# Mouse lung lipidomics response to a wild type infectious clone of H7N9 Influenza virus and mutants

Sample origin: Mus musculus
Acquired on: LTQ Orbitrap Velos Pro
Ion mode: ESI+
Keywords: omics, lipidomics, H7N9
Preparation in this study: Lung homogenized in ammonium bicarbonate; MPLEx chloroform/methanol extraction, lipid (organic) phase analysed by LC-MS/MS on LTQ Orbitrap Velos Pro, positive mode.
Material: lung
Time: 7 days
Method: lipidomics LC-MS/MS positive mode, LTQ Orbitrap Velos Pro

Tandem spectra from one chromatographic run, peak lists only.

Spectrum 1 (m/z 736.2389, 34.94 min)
over 50%: 184.0069; 433.0972; 449.1662; 673.1295 | 15 to 50%: 283.0732; 301.2393; 357.0656; 359.0711; 373.0963; 374.1511; 375.0778; 431.1765; 432.1612; 434.1844; 435.1847; 447.1460; 448.1413; 450.1173; 451.1805 | up to 15%: 185.0339; 225.2084; 263.2889; 319.2295; 358.0223; 376.1799; 551.5587; 600.6514; 657.0735

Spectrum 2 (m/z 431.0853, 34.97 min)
over 50%: 342.9624 | 15 to 50%: 341.0448 | up to 15%: 318.8954; 320.8414; 342.0088; 343.8156; 361.0589; 415.0699

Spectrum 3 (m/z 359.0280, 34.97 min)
over 50%: 287.0062; 289.0025 | 15 to 50%: 288.0048 | up to 15%: 91.0535; 186.0367; 270.9925; 356.8756

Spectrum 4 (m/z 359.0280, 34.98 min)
over 50%: 270.9063; 314.2339; 341.2634 | 15 to 50%: 171.0591; 267.2007; 268.9525; 269.9843; 313.2057; 342.1828 | up to 15%: 119.0419; 133.0419; 147.0725; 149.1552; 168.9345; 173.1750; 183.0627; 184.9483; 201.1569; 225.0996; 233.0370; 239.0563; 268.0867; 272.0708; 285.2334; 296.1975; 316.9739; 331.2506; 343.1359

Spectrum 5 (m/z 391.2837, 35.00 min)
over 50%: 148.9414; 279.1092 | 15 to 50%: 113.0659; 166.9678; 261.0042 | up to 15%: 71.0619; 233.0743; 279.8690; 331.1627; 373.2545; 374.2045

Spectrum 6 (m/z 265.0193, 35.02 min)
over 50%: 247.2445 | 15 to 50%: 229.1244 | up to 15%: 95.1328; 111.1189; 123.0456; 135.1795; 137.1003; 149.0948; 151.1332; 159.0359; 163.1051; 165.2046; 167.0381; 175.1071; 177.1866; 181.1539; 189.1796; 195.2359; 205.1698; 207.2653; 208.1570; 209.1283; 221.1648; 222.9962; 237.1903; 248.1615; 248.9709; 255.0508

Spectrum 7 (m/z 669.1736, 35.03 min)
over 50%: 624.4157 | 15 to 50%: 484.4186; 571.5680; 610.4704; 623.2694; 651.5518; 652.4195 | up to 15%: 365.3062; 367.3719; 407.2581; 411.2933; 430.2284; 431.0952; 466.8204; 483.4304; 549.3585; 564.2410; 580.6178; 588.7171; 593.4856; 605.5518; 606.6432; 609.4165; 611.2954; 613.3039; 625.3741; 637.4097; 650.7361

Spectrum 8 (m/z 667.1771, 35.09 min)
over 50%: 623.3154 | 15 to 50%: 511.1890 | up to 15%: 150.1887; 160.0770; 220.0808; 225.8109; 280.1157; 293.0693; 354.3991; 451.0183; 475.0095; 498.3976; 510.1858; 567.2513; 622.3127; 639.8591

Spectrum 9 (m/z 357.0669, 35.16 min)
over 50%: 357.0674 | 15 to 50%: 287.0064 | up to 15%: 266.9984; 267.9987; 268.9955; 270.9742; 285.0094; 286.0096; 341.0362

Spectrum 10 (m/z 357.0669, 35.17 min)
over 50%: 268.9667 | 15 to 50%: 245.1232; 266.9626; 267.9833; 357.0654 | up to 15%: 115.0135; 133.0823; 227.1045; 269.7732; 271.0217; 287.0152; 312.2295; 339.3304; 341.0952

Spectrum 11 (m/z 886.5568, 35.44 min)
over 50%: 626.6371; 701.6434; 799.6592; 868.6079 | 15 to 50%: 602.6429; 625.5300; 683.5920; 812.4934; 854.5315; 869.6573 | up to 15%: 341.2534; 518.3506; 523.4766; 583.6077; 592.2983; 727.3079; 733.4939; 741.7227; 783.3976; 798.6935; 800.4901; 813.4391; 822.7390; 823.7000; 827.7245; 828.9152; 850.6598; 851.5101

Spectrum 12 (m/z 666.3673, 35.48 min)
over 50%: 621.3093 | 15 to 50%: 509.1841 | up to 15%: 215.1425; 223.0516; 271.2054; 279.1139; 335.1767; 433.1534; 453.1219; 565.2473

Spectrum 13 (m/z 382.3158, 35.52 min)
over 50%: 103.0658 | 15 to 50%: 175.0176; 337.2439; 364.2709 | up to 15%: 319.1723; 322.1490; 324.2570; 346.3557; 365.4264; 382.3124

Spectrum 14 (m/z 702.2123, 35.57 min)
over 50%: 445.1111; 667.0516 | 15 to 50%: 355.1088; 371.0615; 429.1616; 519.0146 | up to 15%: 207.0418; 223.0790; 281.0706; 297.0589; 339.1732; 364.2546; 382.3264; 388.3061; 446.2597; 463.2265; 490.2606; 516.4096; 593.3284; 650.0302; 651.1293; 668.6107; 684.5339; 685.4133

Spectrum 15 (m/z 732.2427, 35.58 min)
over 50%: 430.1132; 431.1147; 447.1423; 669.1227 | 15 to 50%: 184.1183; 223.0909; 281.0702; 355.0893; 357.1318; 371.0800; 372.2098; 373.0965; 429.1772; 445.1636; 446.0946; 521.2526 | up to 15%: 208.0826; 224.0676; 282.2479; 283.1110; 297.0340; 298.1157; 299.1393; 315.1429; 356.1609; 465.1551; 653.1281; 715.6210

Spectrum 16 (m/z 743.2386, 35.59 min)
over 50%: 356.0619; 405.2517; 429.2220; 433.3352; 515.5992; 548.9872; 570.5224; 571.6254; 581.4559; 600.1541; 644.7532; 645.7531; 669.5201; 680.6107; 683.6466; 725.5995 | 15 to 50%: 365.3707; 431.3459; 459.4013; 460.3125; 505.1562; 553.4227; 569.3198; 583.6440; 602.5809; 656.4961; 698.6479; 713.2467

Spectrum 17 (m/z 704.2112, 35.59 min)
over 50%: 669.2399 | 15 to 50%: 184.1073; 223.1097; 371.1877; 373.1334; 429.2225; 431.0962; 445.1902; 446.2233; 447.2156; 668.2014 | up to 15%: 264.2472; 267.1296; 283.1603; 299.0999; 315.0114; 339.2758; 355.0787; 357.0444; 430.1839; 630.4803; 641.4033; 653.2001; 659.4642; 685.6630; 686.6624; 687.7090; 695.8710

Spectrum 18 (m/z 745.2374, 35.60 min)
over 50%: 727.7477; 745.2302 | 15 to 50%: 184.1042; 271.2108; 306.2424; 309.1611; 329.1774; 445.7250; 481.4666; 560.2515; 561.0773; 579.2883; 595.6080; 604.8608; 647.6835; 664.7141; 700.4989; 726.7511; 728.7336 | up to 15%: 367.2659; 430.4447; 625.0159; 646.6688; 657.0497; 674.4467; 699.5441; 710.3496; 712.1917

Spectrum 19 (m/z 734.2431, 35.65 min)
over 50%: 183.9920 | 15 to 50%: 431.1025; 447.1167; 449.0727 | up to 15%: 185.0317; 222.9514; 224.9396; 298.1440; 343.1768; 355.1392; 357.0482; 358.0820; 359.1073; 371.1726; 372.0338; 373.1097; 374.1077; 375.0901; 432.0674; 433.1436; 446.1101; 448.0887; 549.5695; 593.5413; 670.4714; 671.1752; 715.7169; 716.6273

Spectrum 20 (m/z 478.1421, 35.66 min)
over 50%: 433.3557; 461.2061 | 15 to 50%: 460.5146 | up to 15%: 113.0328; 115.1298; 123.0685; 127.1003; 141.1358; 275.2416; 337.3727; 341.0535; 347.1184; 348.2907; 365.3896; 370.1172; 371.2120; 397.4412; 404.3300; 415.3119; 417.3571; 418.3849; 420.3745; 421.2232; 429.0831; 434.3178; 442.2835; 459.5630; 462.0159

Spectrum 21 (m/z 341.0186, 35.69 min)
over 50%: 281.3050; 323.2619; 324.8069; 325.9187 | 15 to 50%: 285.1680; 295.0240; 296.2799; 305.3275; 322.3375 | up to 15%: 109.1193; 111.0854; 123.0770; 137.1410; 183.1520; 195.0945; 227.1295; 249.3137; 253.1876; 259.0685; 267.2210; 278.1591; 279.7918; 282.6865; 291.2676; 297.1296; 299.2992; 309.2701; 313.3629

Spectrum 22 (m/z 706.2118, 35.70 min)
over 50%: 183.9748 | 15 to 50%: 688.5366 | up to 15%: 299.1989; 345.1699; 364.2462; 375.1833; 388.3418; 432.2134; 435.4671; 445.9477; 448.1294; 449.1958; 520.6857; 535.5037; 563.5062; 576.3378; 584.2480; 599.1841; 621.0490; 630.1874; 643.6490; 646.4634; 648.5284; 661.4963; 662.1230; 669.8609; 671.1302; 687.5562

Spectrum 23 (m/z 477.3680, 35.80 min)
over 50%: 432.3652; 459.3105; 460.2406 | 15 to 50%: 370.1012; 417.1975; 431.3904; 441.3846 | up to 15%: 191.2370; 195.0545; 274.0821; 285.2641; 341.2803; 342.2340; 347.0434; 361.1966; 364.3389; 369.3550; 396.2904; 403.4091; 409.4421; 414.2513; 419.3796; 421.2655; 433.4539; 442.2561; 444.2941; 445.4213; 468.8662

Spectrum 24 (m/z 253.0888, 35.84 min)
over 50%: 194.9847; 210.9283; 235.1867 | 15 to 50%: 193.0571; 217.2682 | up to 15%: 81.1159; 97.0781; 111.0696; 137.1516; 139.1189; 155.1624; 165.1190; 169.0683; 175.0086; 177.0402; 183.2025; 189.2440; 195.8616; 197.1648; 198.0666; 207.2099; 209.2098; 211.7516; 236.1770

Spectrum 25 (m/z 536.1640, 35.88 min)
over 50%: 149.0447; 281.0508; 299.0614 | 15 to 50%: 344.9757; 415.0362 | up to 15%: 147.0653; 167.0551; 221.0840; 223.0630; 225.0423; 239.0947; 297.0817; 326.9655; 341.0172; 355.0681; 359.0279; 503.1086

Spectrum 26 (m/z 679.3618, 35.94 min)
over 50%: 661.3862; 662.4514 | 15 to 50%: 475.3777; 549.4794; 598.3725; 619.5060; 621.4869; 623.2993 | up to 15%: 213.1323; 393.2787; 430.1541; 451.3072; 504.2202; 526.4449; 537.3940; 563.3812; 567.3376; 581.5719; 591.5281; 597.5161; 601.4451; 603.5001; 615.6467; 616.5158; 627.3400; 634.5427; 637.5731; 647.4280

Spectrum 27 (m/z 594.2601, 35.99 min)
over 50%: 489.0503 | 15 to 50%: 429.0995; 447.0952 | up to 15%: 356.9919; 399.0298; 446.4842; 487.2232; 489.8853; 531.5772; 549.5896; 576.3182; 577.2930

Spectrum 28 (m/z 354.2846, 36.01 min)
over 50%: 103.0398; 175.0620 | 15 to 50%: 267.0056; 337.2169 | up to 15%: 309.1790; 336.1356; 339.0498

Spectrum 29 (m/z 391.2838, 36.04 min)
over 50%: 148.9429; 279.1474 | 15 to 50%: 113.0664; 167.0417; 260.9426 | up to 15%: 373.3003

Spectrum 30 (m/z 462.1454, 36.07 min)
over 50%: 445.1317 | up to 15%: 341.3037; 385.0814; 388.2802; 399.1563; 417.1985; 429.2748; 430.1952; 443.2821; 444.4483

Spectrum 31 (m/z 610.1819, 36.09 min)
over 50%: 355.0692 | 15 to 50%: 149.0446; 221.0837; 281.0508; 285.0092; 299.0614 | up to 15%: 167.0550; 225.0425; 239.0945; 266.9984; 344.9762; 400.9842; 415.0361; 418.9949

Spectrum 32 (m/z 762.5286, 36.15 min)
over 50%: 577.5558; 621.5038 | up to 15%: 184.0510; 291.2111; 313.2732; 365.2951; 402.3279; 481.2168; 578.3142; 620.8368; 639.7317; 717.6019; 719.6301; 726.9984; 744.5958; 745.5148

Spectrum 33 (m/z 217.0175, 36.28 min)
over 50%: 155.0811; 156.9813; 173.0362; 175.9997; 199.0297 | 15 to 50%: 129.0792; 147.1468; 157.9739 | up to 15%: 107.0922; 111.1219; 113.0400; 114.9744; 117.1186; 119.1128; 171.1982; 172.1340; 175.0766; 183.1900; 184.0662; 185.0564; 189.0970

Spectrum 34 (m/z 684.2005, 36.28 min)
over 50%: 341.0173; 355.0690; 359.0278 | 15 to 50%: 149.0446; 221.0837; 225.0423; 239.0942; 285.0091; 299.0609; 429.0872 | up to 15%: 167.0548; 207.0310; 223.0629; 264.2673; 265.2709; 266.9966; 281.0505; 342.9990; 400.9835; 415.0360; 418.9941; 474.9999; 489.0531

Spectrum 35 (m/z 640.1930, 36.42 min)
over 50%: 281.0608; 297.0605; 371.1030; 595.2971 | 15 to 50%: 298.9146; 355.0787; 373.0583; 455.4242; 535.0738; 583.3412; 594.3926; 621.4993; 622.3680 | up to 15%: 283.1859; 445.1683; 503.1518; 509.4721; 535.9854; 541.4796; 559.5074; 576.4017; 577.3890; 579.4559; 580.4313; 582.3298; 584.3053; 604.5334; 623.4595

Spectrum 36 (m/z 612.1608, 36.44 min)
over 50%: 355.0692; 357.0669 | 15 to 50%: 149.0447; 221.0841; 281.0512; 285.0089; 287.0056; 299.0613; 356.0699; 402.9811 | up to 15%: 128.8968; 167.0551; 222.0850; 223.0782; 225.0431; 239.0939; 268.9945; 283.0462; 286.0107; 300.0612; 301.0574; 346.9725; 381.6859; 381.7146; 401.9877; 417.0350; 463.1086; 534.6684

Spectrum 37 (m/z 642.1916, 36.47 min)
over 50%: 597.1676 | 15 to 50%: 281.0923; 282.0703; 283.0240; 297.1251; 299.1168; 357.0717; 371.1131; 373.0755; 579.4333; 596.4964; 623.5520; 624.4297; 625.4871 | up to 15%: 298.1569; 300.0574; 301.0410; 355.0248; 372.0880; 375.0487; 475.7723; 505.2041; 524.3393; 543.4878; 578.5811; 582.1949; 584.3898; 585.2723

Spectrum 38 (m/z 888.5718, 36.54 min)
over 50%: 509.1895; 511.2668; 703.6196; 801.6617; 814.5576; 870.7197 | 15 to 50%: 485.3110; 487.2460; 671.6327; 828.8223; 829.6705; 830.4817; 871.6698 | up to 15%: 219.0805; 385.2534; 410.3263; 424.3979; 473.5360; 667.5881; 674.4146; 702.8848; 704.2614; 743.4640; 799.4653; 803.3682; 825.7095; 844.7227; 869.9885

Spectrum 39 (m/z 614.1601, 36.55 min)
over 50%: 596.6475; 597.3406 | 15 to 50%: 281.1033; 283.0491; 297.1146; 299.0402; 357.1260; 373.1704 | up to 15%: 181.1133; 282.0491; 298.1480; 299.9482; 301.1458; 355.0977; 356.1016; 358.0863; 359.0765; 371.1317; 372.1576; 375.1417; 415.3997; 533.5167; 551.7310; 555.2330; 556.4626; 569.4746; 579.3541; 595.4304

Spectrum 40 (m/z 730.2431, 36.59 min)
over 50%: 355.0544; 371.0598; 429.0839; 445.0922 | 15 to 50%: 222.9520; 281.0238; 589.4753; 667.2949 | up to 15%: 183.9958; 206.9693; 225.0481; 266.9869; 297.0541; 314.9893; 341.0613; 355.8128; 429.9512; 462.4545; 463.1794; 503.1620; 519.1530; 651.0968; 653.3643; 666.6356; 670.4006; 685.4032; 711.7250; 712.5706

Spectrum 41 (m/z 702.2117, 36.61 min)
over 50%: 429.1996; 445.0658; 626.6487; 644.5513; 667.1353 | 15 to 50%: 223.0504; 355.0623; 364.2955; 371.0947; 464.5441; 507.1258; 517.5053; 604.5365; 639.2449; 642.2601; 657.5426; 683.7327; 684.6600; 685.6899 | up to 15%: 167.1212; 281.0605; 314.9728; 365.1010; 518.9508; 561.6129; 615.4072; 640.9125; 693.5862

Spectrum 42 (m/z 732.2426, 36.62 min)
over 50%: 184.0160; 447.1461 | 15 to 50%: 355.0751; 357.0991; 371.0714; 373.1923; 429.1144; 430.1411; 431.1212; 445.0928; 446.1399; 669.0643 | up to 15%: 207.0779; 223.0946; 225.1041; 281.0812; 297.1057; 299.1500; 356.1106; 372.1606; 519.4185; 520.2924; 521.1558; 591.6438; 653.2344; 713.8632; 714.7897; 715.7810

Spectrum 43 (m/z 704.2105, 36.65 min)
over 50%: 183.9861; 669.3509; 686.4796 | 15 to 50%: 372.9326; 445.2053; 447.2225; 519.4363; 617.5356; 646.5911; 659.3728 | up to 15%: 185.1324; 281.0009; 312.0718; 355.0656; 371.0883; 430.2914; 446.1866; 532.5464; 563.5565; 580.9856; 588.5985; 605.5699; 628.7025; 641.4774; 644.0657; 660.1170; 668.3642; 676.7236

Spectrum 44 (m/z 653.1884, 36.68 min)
over 50%: 447.2256; 597.1872; 635.4796 | 15 to 50%: 195.0839; 298.0881; 341.3071; 342.3421; 369.2737; 391.1351; 468.5123; 523.4111; 541.2256; 565.4617; 571.6104; 595.3845; 608.7233; 634.8700; 636.3714; 637.2098 | up to 15%: 141.0897; 323.0666; 334.9329; 383.3296; 491.4434; 589.5473; 592.7328; 593.5699; 622.6379

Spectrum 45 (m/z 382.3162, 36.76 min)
over 50%: 103.0753 | up to 15%: 101.0601; 109.1008; 112.1007; 119.0703; 148.9272; 184.0287; 234.8782; 278.1370; 294.2750; 296.0072; 304.1157; 341.6933; 365.3539; 382.3186

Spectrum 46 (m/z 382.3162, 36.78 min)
over 50%: 103.0512; 175.1091 | 15 to 50%: 337.3224; 364.2837 | up to 15%: 319.2237; 322.2968; 346.3380; 365.2703

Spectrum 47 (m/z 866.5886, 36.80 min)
over 50%: 339.2222; 385.2202 | up to 15%: 337.2402; 339.9700; 387.2965; 463.1826; 464.1722; 509.2184; 510.1778; 511.2787; 528.3654; 649.6229; 681.5989; 768.5461; 785.5586; 803.4790; 821.5420; 848.5189

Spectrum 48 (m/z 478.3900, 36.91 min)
over 50%: 97.0650; 100.1119; 113.0591; 123.0818; 127.1113; 149.0233; 184.0740 | 15 to 50%: 140.1348; 169.0857; 188.1061; 371.2741; 427.2751; 456.4197

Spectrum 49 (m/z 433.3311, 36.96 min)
over 50%: 98.9842 | 15 to 50%: 149.0232; 208.9528; 210.9497 | up to 15%: 167.0335; 186.9945; 212.9461; 238.9991; 313.2741; 320.9182; 322.9143; 363.0219; 377.0918; 415.3660; 416.3695

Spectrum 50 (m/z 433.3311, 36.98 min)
over 50%: 127.0856; 141.0773; 275.1418; 289.0905; 293.1649; 307.1492; 320.8881; 322.9166 | 15 to 50%: 99.0031; 377.1486; 415.4136 | up to 15%: 125.0848; 148.9943; 167.0606; 209.0246; 210.9703; 239.0567; 261.0628; 279.2840; 313.1514; 318.9118; 321.9211; 345.1145; 361.3361; 370.2392; 373.1482; 388.3681; 416.3760

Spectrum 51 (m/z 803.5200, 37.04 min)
over 50%: 339.3246; 385.2923; 785.6079 | 15 to 50%: 311.1907; 618.5786; 711.4838; 729.5594 | up to 15%: 184.0368; 293.3063; 313.3544; 337.2938; 387.3798; 465.3653; 475.4171; 503.3515; 505.4215; 575.6230; 631.5536; 649.6927; 662.6832; 715.7358; 743.7996; 747.6812; 758.6421; 759.6658; 767.7509; 784.9393; 786.5742
